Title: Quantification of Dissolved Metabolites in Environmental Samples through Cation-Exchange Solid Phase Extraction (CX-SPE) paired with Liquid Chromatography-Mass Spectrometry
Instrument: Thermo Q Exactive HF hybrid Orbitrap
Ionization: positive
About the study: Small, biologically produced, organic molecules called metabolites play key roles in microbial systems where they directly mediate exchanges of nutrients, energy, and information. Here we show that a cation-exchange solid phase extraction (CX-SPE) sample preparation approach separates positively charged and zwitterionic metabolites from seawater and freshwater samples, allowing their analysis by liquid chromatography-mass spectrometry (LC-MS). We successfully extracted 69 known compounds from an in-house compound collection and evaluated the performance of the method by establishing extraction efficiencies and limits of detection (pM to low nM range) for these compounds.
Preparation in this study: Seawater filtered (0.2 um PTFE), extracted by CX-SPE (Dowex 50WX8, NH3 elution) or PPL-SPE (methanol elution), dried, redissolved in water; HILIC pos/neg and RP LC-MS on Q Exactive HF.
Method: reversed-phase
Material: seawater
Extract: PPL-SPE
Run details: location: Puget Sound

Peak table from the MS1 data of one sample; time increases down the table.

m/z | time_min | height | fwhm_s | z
295.115 | 3.20 | 3.2e5 | 4 | 1
110.522 | 3.20 | 1.1e5 | 4 | -
273.134 | 3.20 | 1.2e5 | 5 | -
126.990 | 3.20 | 1.1e5 | 209 | -
120.056 | 3.21 | 3.4e5 | 4 | -
213.925 | 3.21 | 7.2e4 | 8 | -
129.979 | 3.22 | 1.1e5 | 191 | -
195.102 | 3.22 | 8.3e4 | 34 | -
136.076 | 3.23 | 8.2e4 | 6 | -
105.070 | 3.24 | 2.1e5 | 5 | -
110.522 | 3.24 | 8.6e4 | 4 | -
123.081 | 3.25 | 4.4e5 | 5 | -
151.076 | 3.25 | 2.5e5 | 5 | -
154.052 | 3.25 | 8.8e4 | 4 | -
248.186 | 3.25 | 7.5e4 | 6 | -
169.086 | 3.26 | 3.3e5 | 7 | -
102.533 | 3.26 | 7.0e4 | 4 | -
203.128 | 3.26 | 6.9e4 | 4 | -
225.110 | 3.26 | 9.0e4 | 4 | -
115.958 | 3.27 | 8.4e4 | 164 | -
223.097 | 3.27 | 6.6e4 | 7 | -
139.092 | 3.28 | 6.8e4 | 5 | -
306.228 | 3.28 | 6.5e4 | 6 | -
252.144 | 3.28 | 9.3e4 | 5 | -
257.099 | 3.28 | 8.8e4 | 4 | -
274.202 | 3.28 | 8.0e4 | 5 | -
110.522 | 3.29 | 1.0e5 | 2 | -
157.047 | 3.29 | 1.7e5 | 157 | -
105.030 | 3.29 | 1.3e5 | 4 | -
161.092 | 3.29 | 1.2e5 | 4 | -
260.150 | 3.30 | 4.1e5 | 5 | 1
265.105 | 3.30 | 1.3e5 | 6 | -
183.074 | 3.30 | 8.6e4 | 4 | -
138.085 | 3.30 | 7.5e4 | 4 | -
164.144 | 3.31 | 1.5e5 | 7 | -
243.123 | 3.32 | 9.3e4 | 5 | -
225.112 | 3.33 | 1.5e5 | 7 | -
180.102 | 3.33 | 7.4e4 | 6 | -
304.176 | 3.35 | 1.2e5 | 6 | -
332.207 | 3.35 | 2.0e5 | 5 | 1
